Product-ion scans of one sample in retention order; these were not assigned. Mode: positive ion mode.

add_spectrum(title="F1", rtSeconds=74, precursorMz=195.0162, msms=[(135.0452, 999), (107.0498, 860), (98.0595, 181), (79.0528, 160), (164.9836, 124), (154.0769, 116), (172.9501, 103), (178.9293, 102), (146.9611, 91), (130.9443, 87), (108.0535, 86), (102.9510, 84), (93.0328, 79), (80.0584, 73)])

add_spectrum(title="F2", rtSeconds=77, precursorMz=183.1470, msms=[(97.9709, 999), (113.9665, 547), (84.9595, 280), (159.9706, 220), (99.9469, 159), (141.9574, 143), (112.9590, 111), (134.9415, 109), (178.9795, 107), (89.9479, 97), (88.9550, 83), (118.9446, 81), (139.0103, 81), (95.9744, 79)])

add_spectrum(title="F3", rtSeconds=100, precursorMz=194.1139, msms=[(135.0450, 999), (107.0505, 780), (84.9598, 202), (134.9423, 186), (90.9464, 157), (136.0505, 139), (188.9325, 116), (105.0317, 102), (116.9642, 92), (165.9912, 90), (98.0628, 86), (100.9336, 86), (138.9642, 86), (102.9521, 82)])

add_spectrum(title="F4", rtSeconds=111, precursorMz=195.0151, msms=[(135.0441, 999), (107.0505, 290), (84.9594, 154), (148.9962, 99), (149.0458, 95), (156.0408, 92), (118.9512, 84), (155.0798, 84), (98.9756, 71), (136.0489, 68), (164.9164, 67), (168.9564, 65), (150.1023, 57), (138.9622, 54)])

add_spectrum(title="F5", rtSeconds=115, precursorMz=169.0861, msms=[(84.9599, 999), (141.1053, 105), (123.0193, 101), (102.9706, 73), (81.9460, 58), (116.0566, 58), (87.9541, 50), (125.9909, 48), (142.0620, 47), (134.9252, 34)])

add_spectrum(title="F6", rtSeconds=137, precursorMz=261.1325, msms=[(261.1321, 999), (112.9919, 248), (186.9371, 112), (146.9348, 107), (108.9495, 105), (132.0121, 100), (153.0225, 100), (248.9459, 98), (110.0728, 96), (187.0779, 94), (118.9082, 91), (137.0767, 91), (182.9918, 89), (198.9089, 87)])

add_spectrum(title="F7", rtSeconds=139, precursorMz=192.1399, msms=[(135.0459, 999), (105.0735, 378), (107.0524, 366), (136.9561, 127), (108.0053, 123), (180.9887, 93), (129.9582, 91), (80.9479, 89), (82.9797, 89), (114.9595, 83), (118.0432, 83), (142.0685, 81), (77.0402, 77), (149.0815, 77)])

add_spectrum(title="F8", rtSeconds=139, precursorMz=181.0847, msms=[(97.9692, 999), (113.9674, 251), (91.0551, 198), (140.9602, 168), (152.9578, 144), (134.9392, 139), (84.9566, 119), (171.0037, 112), (136.9793, 101), (138.9668, 101), (75.0246, 99), (95.9755, 99), (159.9691, 99), (164.0014, 99)])

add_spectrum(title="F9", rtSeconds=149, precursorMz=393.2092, msms=[(393.2128, 999), (131.0023, 132), (281.0684, 104), (237.1146, 95), (347.2076, 81), (261.8877, 78), (279.9397, 78), (271.9958, 77), (391.2426, 77), (160.9929, 73), (147.0430, 70), (84.0463, 67), (206.9773, 66), (217.1387, 66)])

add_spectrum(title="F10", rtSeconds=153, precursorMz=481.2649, msms=[(481.2668, 999), (232.9634, 130), (345.3442, 112), (265.8952, 106), (388.7798, 104), (268.9125, 99), (316.9572, 99), (237.8629, 97), (315.1868, 97), (378.9121, 97), (404.2439, 95), (366.9301, 91), (282.8358, 89), (300.8831, 87)])

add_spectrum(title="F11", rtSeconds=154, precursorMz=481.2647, msms=[(481.2586, 999), (301.0174, 120), (361.9820, 84), (281.9284, 83), (294.8889, 81), (291.1410, 75), (148.0793, 74), (319.9166, 71), (84.0813, 70), (257.0683, 70), (336.9611, 65), (180.0090, 64), (194.9286, 64), (222.9245, 62)])

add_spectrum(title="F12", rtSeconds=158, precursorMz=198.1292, msms=[(91.0548, 999), (92.0593, 128), (98.0594, 106), (84.9615, 100), (169.1321, 96), (84.0828, 70), (132.9584, 69), (175.9817, 60), (140.9518, 59), (191.9402, 57), (176.9775, 56), (172.9657, 54), (194.9864, 47), (122.9476, 45)])

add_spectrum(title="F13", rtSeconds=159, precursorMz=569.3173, msms=[(569.3109, 999), (408.4084, 118), (188.9554, 110), (359.0372, 93), (334.0048, 80), (419.1322, 80), (127.0869, 78), (465.9253, 78), (529.1869, 75), (171.0809, 73), (356.8615, 73), (523.2312, 73), (86.0601, 71), (304.8548, 71)])

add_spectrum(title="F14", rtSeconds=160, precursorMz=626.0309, msms=[(623.0312, 999), (622.0305, 277), (541.0126, 144), (540.0036, 114), (478.9983, 109), (624.0187, 69), (476.0086, 67), (477.9887, 58), (414.9869, 51), (542.0173, 49), (558.0097, 40), (395.9708, 39), (559.0193, 37), (415.9704, 37)])

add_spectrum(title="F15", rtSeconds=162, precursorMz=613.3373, msms=[(613.3434, 999), (453.8918, 128), (173.1287, 109), (544.2069, 107), (178.9503, 105), (392.1140, 95), (171.0799, 93), (303.1361, 93), (600.2150, 93), (189.9193, 87), (312.9032, 86), (314.1366, 84), (452.8538, 84), (411.5002, 82)])

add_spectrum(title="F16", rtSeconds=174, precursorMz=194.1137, msms=[(135.0455, 999), (107.0524, 237), (108.0535, 164), (146.9753, 148), (171.0326, 97), (79.0546, 95), (138.0809, 87), (96.9971, 78), (188.9751, 78), (90.9091, 77), (106.0768, 75), (113.9629, 71), (164.9844, 71), (150.0469, 69)])

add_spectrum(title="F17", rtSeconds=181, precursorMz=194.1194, msms=[(135.0444, 999), (107.0497, 321), (194.1179, 103), (162.0739, 65), (176.9440, 62), (105.9393, 60), (93.9535, 59), (146.9819, 57), (98.0630, 54), (123.0509, 54), (125.0191, 48), (101.9521, 47), (149.0475, 46), (117.0063, 45)])

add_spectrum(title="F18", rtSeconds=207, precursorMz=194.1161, msms=[(135.0449, 999), (107.0479, 424), (108.0535, 180), (168.9225, 134), (99.0642, 107), (173.0066, 105), (83.9323, 100), (167.0176, 100), (131.9498, 92), (177.0642, 92), (98.9763, 90), (136.0447, 77), (128.9607, 69), (130.9313, 69)])

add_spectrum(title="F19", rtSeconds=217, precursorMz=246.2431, msms=[(246.2446, 999), (106.0876, 255), (228.2295, 215), (88.0758, 151), (102.0977, 127), (136.9506, 113), (193.9480, 113), (86.0619, 108), (154.0767, 99), (177.9647, 95), (120.0758, 93), (165.9917, 93), (184.9414, 88), (186.0683, 88)])

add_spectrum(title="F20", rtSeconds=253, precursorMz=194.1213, msms=[(135.0443, 999), (107.0502, 373), (136.0466, 162), (185.0173, 133), (124.1141, 129), (109.0682, 114), (108.9606, 95), (136.9778, 95), (147.0338, 95), (98.9752, 93), (151.9371, 91), (113.9425, 89), (154.9642, 84), (172.9542, 76)])

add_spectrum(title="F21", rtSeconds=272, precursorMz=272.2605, msms=[(254.2481, 999), (100.0756, 204), (256.2624, 190), (182.9336, 123), (164.9216, 103), (270.3141, 103), (232.1586, 99), (102.9721, 94), (160.9262, 92), (186.9221, 81), (84.9623, 72), (118.0806, 72), (162.8588, 72), (237.1033, 67)])

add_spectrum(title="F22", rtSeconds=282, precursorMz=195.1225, msms=[(135.0451, 999), (107.0495, 600), (136.0496, 131), (98.0579, 104), (174.9866, 74), (140.9698, 70), (134.9977, 67), (189.0589, 65), (192.9081, 62), (97.0494, 60), (124.0074, 59), (85.9461, 52), (138.0574, 50)])

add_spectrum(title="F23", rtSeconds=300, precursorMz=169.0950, msms=[(84.9610, 999), (106.0499, 133), (125.0944, 107), (121.0806, 96), (114.0933, 90), (85.9661, 86), (120.0821, 73), (115.0453, 71), (152.1321, 71), (129.9302, 64), (105.9956, 51)])

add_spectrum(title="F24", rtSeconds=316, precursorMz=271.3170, msms=[(186.2215, 999), (84.9595, 313), (187.2264, 301), (271.3174, 221), (174.9040, 122), (102.1277, 114), (83.0890, 103), (224.9485, 103), (130.9120, 99), (184.2092, 90), (182.0964, 86), (97.9964, 80), (160.9285, 76), (105.0374, 74)])

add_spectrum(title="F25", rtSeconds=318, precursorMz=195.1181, msms=[(135.0441, 999), (107.0504, 451), (123.1247, 132), (128.9868, 97), (175.0001, 97), (150.9774, 95), (157.0649, 93), (157.0375, 91), (125.9573, 86), (147.0527, 78), (169.0968, 78), (183.0114, 78), (193.0313, 73), (99.9788, 71)])

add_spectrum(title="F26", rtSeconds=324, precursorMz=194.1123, msms=[(135.0452, 999), (107.0493, 681), (164.9882, 165), (132.0059, 107), (111.9490, 84), (188.9239, 80), (79.0561, 77), (136.9213, 73), (77.0408, 69), (76.9273, 67), (108.0529, 63), (136.0466, 61)])

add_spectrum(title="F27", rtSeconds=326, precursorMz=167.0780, msms=[(84.9602, 999), (120.0827, 241), (102.9690, 142), (85.9649, 119), (84.0280, 118), (124.0190, 93), (134.9313, 93), (78.0436, 91), (120.9838, 83), (98.0616, 70), (79.0532, 61), (103.0540, 57)])

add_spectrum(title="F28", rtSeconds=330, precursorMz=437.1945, msms=[(437.1977, 999), (158.9721, 113), (131.0189, 111), (160.9199, 109), (333.2102, 103), (435.2487, 103), (160.0103, 93), (252.0896, 91), (314.9908, 87), (150.9309, 84), (360.8184, 80), (189.0034, 78), (316.9232, 78), (413.2705, 76)])

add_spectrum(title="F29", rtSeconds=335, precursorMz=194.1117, msms=[(135.0448, 999), (107.0512, 378), (81.0697, 231), (151.0912, 113), (95.0538, 109), (84.9597, 104), (146.1003, 97), (123.9593, 85), (171.0375, 85), (128.0606, 76), (162.9190, 66), (148.0704, 47)])

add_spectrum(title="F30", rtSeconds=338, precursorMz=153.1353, msms=[(103.0102, 999), (124.0863, 901), (98.0836, 868), (112.0991, 868), (96.9911, 786), (121.0020, 720), (133.9844, 704), (127.0881, 655), (110.0357, 638), (99.9876, 589), (119.0589, 540), (134.0596, 540), (123.0771, 524), (99.0931, 507)])

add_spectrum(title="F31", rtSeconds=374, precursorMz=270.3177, msms=[(270.3175, 999), (186.2202, 180), (184.2066, 163), (187.2302, 69), (172.9963, 66), (80.0559, 61), (177.1170, 60), (85.1035, 53), (230.1390, 50), (188.2274, 48), (190.0388, 48), (186.9297, 42)])

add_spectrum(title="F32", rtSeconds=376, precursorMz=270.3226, msms=[(186.2247, 999), (83.0870, 305), (102.1292, 300), (185.2068, 261), (184.9824, 250), (227.0761, 222), (201.1112, 211), (254.2474, 205), (187.2192, 200), (268.2122, 200), (169.0324, 183), (96.0887, 178), (123.1148, 139), (202.1350, 139)])

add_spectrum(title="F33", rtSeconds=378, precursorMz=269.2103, msms=[(186.2227, 999), (135.0835, 242), (188.2348, 198), (187.1012, 165), (98.9841, 162), (164.0539, 162), (123.0129, 136), (159.0811, 136), (224.1107, 132), (151.1083, 129), (187.2164, 125), (113.0634, 118), (251.1978, 114), (190.1405, 107)])

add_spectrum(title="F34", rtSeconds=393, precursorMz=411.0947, msms=[(411.0927, 999), (184.8917, 79), (125.9544, 75), (143.0880, 67), (243.1052, 65), (226.8779, 64), (167.0974, 62), (352.3538, 60), (103.0395, 59), (151.0726, 59), (224.0709, 59), (151.0344, 56), (163.1222, 54), (266.1712, 52)])

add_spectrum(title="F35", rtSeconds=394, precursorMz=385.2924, msms=[(385.2934, 999), (225.0429, 196), (184.8919, 139), (223.0608, 107), (207.0326, 106), (299.0606, 103), (382.4579, 93), (182.8947, 87), (383.1935, 63), (223.9426, 62), (265.0234, 55), (354.9778, 55), (281.0513, 46), (223.1462, 42)])

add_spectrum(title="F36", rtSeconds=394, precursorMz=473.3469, msms=[(473.3465, 999), (200.9474, 81), (343.2199, 78), (227.2014, 69), (270.9683, 69), (310.9865, 67), (135.0020, 63), (312.3252, 60), (208.0959, 58), (244.9967, 58), (341.2605, 51), (190.8979, 49), (200.8681, 47), (247.2049, 45)])

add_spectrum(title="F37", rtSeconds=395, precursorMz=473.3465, msms=[(473.3447, 999), (200.9535, 159), (182.8954, 62), (255.2339, 59), (149.0215, 57), (210.9368, 57), (408.1734, 57), (174.9730, 49), (90.9797, 47), (435.2291, 47), (161.0947, 46), (264.9182, 40), (415.3092, 39), (386.2068, 36)])

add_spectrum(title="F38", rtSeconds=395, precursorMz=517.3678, msms=[(517.3713, 999), (128.9527, 446), (215.1335, 122), (185.8877, 113), (371.3271, 113), (461.2811, 113), (90.9781, 111), (311.1289, 108), (140.0819, 105), (263.9651, 105), (84.0583, 103), (515.3148, 97), (274.2734, 95), (277.1415, 92)])

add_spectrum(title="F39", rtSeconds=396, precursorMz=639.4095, msms=[(639.4046, 999), (184.8923, 112), (252.8819, 96), (383.1548, 93), (625.6387, 88), (226.9547, 86), (370.0741, 79), (637.4138, 79), (509.2238, 76), (499.1472, 72), (90.9759, 71), (234.9152, 69), (174.9513, 65), (368.9920, 65)])

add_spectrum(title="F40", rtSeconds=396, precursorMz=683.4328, msms=[(683.4244, 999), (479.1180, 86), (439.2035, 81), (135.0801, 74), (87.0539, 72), (205.0403, 72), (646.3557, 72), (229.1056, 70), (341.2663, 70), (216.9467, 65), (346.2276, 65), (395.2474, 65), (369.8191, 63), (215.0870, 61)])

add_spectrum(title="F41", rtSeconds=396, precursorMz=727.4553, msms=[(252.8772, 999), (312.8715, 670), (724.4572, 670), (542.5036, 631), (456.8323, 618), (133.1015, 605), (686.9573, 605), (262.9946, 578), (320.8669, 539), (345.2392, 539), (184.8879, 500), (310.9286, 500), (226.9880, 486), (409.1919, 473)])

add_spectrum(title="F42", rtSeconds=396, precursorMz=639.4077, msms=[(639.4093, 999), (183.0661, 67), (224.9692, 62), (384.7797, 59), (133.0888, 57), (299.9752, 54), (200.1012, 52), (384.8704, 52), (450.9462, 51), (200.9465, 48), (379.2614, 48), (506.1976, 48), (633.4656, 47), (264.9257, 45)])

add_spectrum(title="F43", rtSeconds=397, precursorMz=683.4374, msms=[(683.4321, 999), (423.2322, 117), (302.0883, 103), (344.8092, 75), (243.9438, 72), (136.0074, 70), (200.9526, 68), (226.9503, 65), (379.2232, 65), (481.2022, 63), (190.9366, 61), (380.1787, 61), (500.7048, 61), (252.8744, 58)])

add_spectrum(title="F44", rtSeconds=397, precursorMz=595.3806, msms=[(595.3806, 999), (252.8761, 232), (158.9645, 109), (510.2870, 92), (200.9505, 88), (399.2439, 68), (352.8402, 65), (253.8774, 62), (256.8770, 62), (200.1141, 59), (184.8802, 55), (320.8627, 51), (352.9152, 50), (393.9783, 50)])

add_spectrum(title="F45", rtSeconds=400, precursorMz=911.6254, msms=[(911.6315, 999), (226.9522, 267), (200.9536, 160), (252.8895, 130), (107.9674, 122), (177.1073, 99), (315.2856, 97), (294.9454, 95), (362.9239, 88), (514.8890, 88), (276.8853, 86), (302.8938, 78), (582.8873, 74), (909.4189, 74)])

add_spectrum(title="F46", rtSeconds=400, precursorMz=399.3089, msms=[(399.3082, 999), (260.8888, 51), (123.1234, 45), (128.9553, 43), (357.1459, 42), (311.2893, 37), (135.1167, 33), (302.8588, 33), (346.2863, 29), (184.8994, 25), (162.9086, 23), (381.1978, 22)])

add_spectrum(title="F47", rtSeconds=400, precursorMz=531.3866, msms=[(531.3876, 999), (477.2819, 41), (182.8932, 39), (473.3428, 36), (90.9813, 36), (256.2697, 33), (444.8378, 29), (393.2195, 26), (235.9551, 25), (262.8684, 25), (182.0917, 24), (184.8857, 23), (474.3250, 23), (158.9695, 21)])

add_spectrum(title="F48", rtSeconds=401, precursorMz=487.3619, msms=[(487.3619, 999), (228.2325, 116), (485.4790, 34), (283.2685, 32), (90.9762, 31), (484.4651, 23), (184.2120, 22), (247.7554, 20), (132.9911, 19), (214.0096, 18), (256.2662, 18), (246.2287, 17), (123.0817, 14), (312.2952, 14)])

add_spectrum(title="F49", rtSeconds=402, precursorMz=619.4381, msms=[(619.4419, 999), (540.0081, 696), (558.0120, 225), (393.9688, 205), (477.9913, 196), (455.9965, 156), (346.7826, 125), (289.9449, 121), (373.9719, 116), (349.9629, 111), (247.9330, 100), (411.9823, 90), (541.0103, 88), (413.9830, 88)])

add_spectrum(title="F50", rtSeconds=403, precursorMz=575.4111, msms=[(575.4115, 999), (573.3995, 82), (90.9777, 78), (352.7908, 70), (347.7859, 69), (226.9531, 61), (573.3472, 60), (324.9855, 57), (532.9859, 56), (532.1200, 55), (244.8579, 51), (297.2771, 48), (294.2122, 47), (346.7885, 46)])

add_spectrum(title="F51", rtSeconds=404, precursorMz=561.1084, msms=[(561.1163, 999), (80.9509, 532), (559.4023, 468), (90.9773, 397), (214.0053, 381), (559.5033, 381), (397.1321, 341), (422.3700, 309), (501.3656, 309), (424.2581, 293), (325.8324, 262), (497.2375, 262), (200.9486, 254), (283.2605, 246)])

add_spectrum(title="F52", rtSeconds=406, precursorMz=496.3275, msms=[(158.9638, 999), (496.3268, 486), (226.9497, 406), (311.2947, 196), (226.8763, 194), (90.9773, 164), (494.5564, 146), (121.0701, 141), (158.9871, 121), (490.8294, 114), (413.1411, 112), (224.9204, 105), (493.2777, 100), (431.1786, 96)])

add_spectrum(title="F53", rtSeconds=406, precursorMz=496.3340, msms=[(496.3305, 999), (158.9659, 577), (226.9504, 415), (90.9779, 182), (83.0606, 139), (448.3006, 127), (184.8921, 91), (284.9397, 84), (362.2334, 84), (177.0898, 82), (279.0774, 80), (294.9044, 79), (439.2353, 70), (226.8757, 64)])

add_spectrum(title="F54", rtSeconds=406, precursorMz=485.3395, msms=[(226.9535, 999), (80.9483, 833), (345.2364, 555), (140.0686, 533), (324.2386, 466), (328.8416, 444), (216.9200, 422), (463.0294, 422), (404.0687, 411), (348.9835, 400), (156.9451, 389), (483.2740, 389), (256.2228, 366), (300.8802, 366)])

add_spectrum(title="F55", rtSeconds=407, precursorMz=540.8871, msms=[(200.9520, 999), (256.2614, 575), (311.2961, 290), (257.2686, 226), (258.2712, 130), (283.2650, 110), (336.9328, 103), (312.2930, 89), (538.5262, 83), (405.2014, 69), (485.1068, 69), (499.1490, 68), (355.0451, 66), (362.9295, 62)])

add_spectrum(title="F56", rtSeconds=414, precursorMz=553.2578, msms=[(553.2597, 999), (550.6226, 354), (551.6267, 255), (551.3511, 118), (472.3256, 78), (551.5782, 78), (200.9517, 76), (190.9117, 75), (419.1787, 67), (90.9746, 61), (211.9887, 58), (219.1232, 57), (227.0656, 57), (474.3401, 57)])

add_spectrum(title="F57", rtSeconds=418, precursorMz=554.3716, msms=[(554.3701, 999), (226.9505, 350), (216.9236, 315), (551.6439, 153), (158.9645, 115), (512.3901, 115), (200.9554, 113), (293.1812, 107), (551.3930, 103), (547.0690, 83), (552.3821, 82), (353.2773, 77), (235.1422, 72), (362.9337, 70)])

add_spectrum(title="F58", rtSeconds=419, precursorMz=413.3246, msms=[(413.3232, 999), (371.1631, 173), (368.1678, 125), (119.0914, 110), (411.2681, 103), (80.9488, 90), (159.1183, 88), (90.9770, 83), (263.1247, 83), (359.2080, 78), (393.2549, 78), (200.8082, 71), (343.1470, 66), (337.0013, 54)])

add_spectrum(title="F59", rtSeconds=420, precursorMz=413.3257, msms=[(413.3200, 999), (410.3250, 117), (408.9991, 99), (328.0204, 94), (119.0827, 91), (278.0963, 91), (346.7815, 91), (347.2402, 91), (80.9471, 88), (82.9473, 86), (140.0687, 86), (101.0576, 83), (155.0834, 81), (288.1607, 78)])

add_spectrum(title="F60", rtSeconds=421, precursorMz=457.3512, msms=[(457.3501, 999), (184.8899, 207), (455.3112, 109), (455.2718, 62), (252.8712, 59), (90.9765, 53), (141.1275, 49), (289.2212, 49), (189.0114, 46), (158.9645, 44), (164.9389, 40), (301.1403, 40), (165.0594, 38), (182.8977, 38)])

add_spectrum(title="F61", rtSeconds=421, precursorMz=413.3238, msms=[(413.3266, 999), (119.0836, 78), (320.9374, 68), (411.1844, 62), (283.0132, 59), (373.2556, 59), (90.9777, 56), (170.9590, 56), (139.9895, 54), (217.1053, 54), (218.0739, 54), (373.1908, 54), (207.1763, 52), (132.9863, 49)])

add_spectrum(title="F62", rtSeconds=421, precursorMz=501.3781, msms=[(501.3771, 999), (158.9653, 599), (90.9772, 532), (226.9524, 412), (435.2379, 250), (184.8869, 90), (455.2549, 62), (252.8746, 57), (436.2494, 51), (193.0874, 48), (83.0617, 45), (92.9786, 43), (349.1433, 41), (173.0577, 38)])

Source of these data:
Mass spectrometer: maXis
Method: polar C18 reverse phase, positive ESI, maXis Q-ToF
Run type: blank
Title: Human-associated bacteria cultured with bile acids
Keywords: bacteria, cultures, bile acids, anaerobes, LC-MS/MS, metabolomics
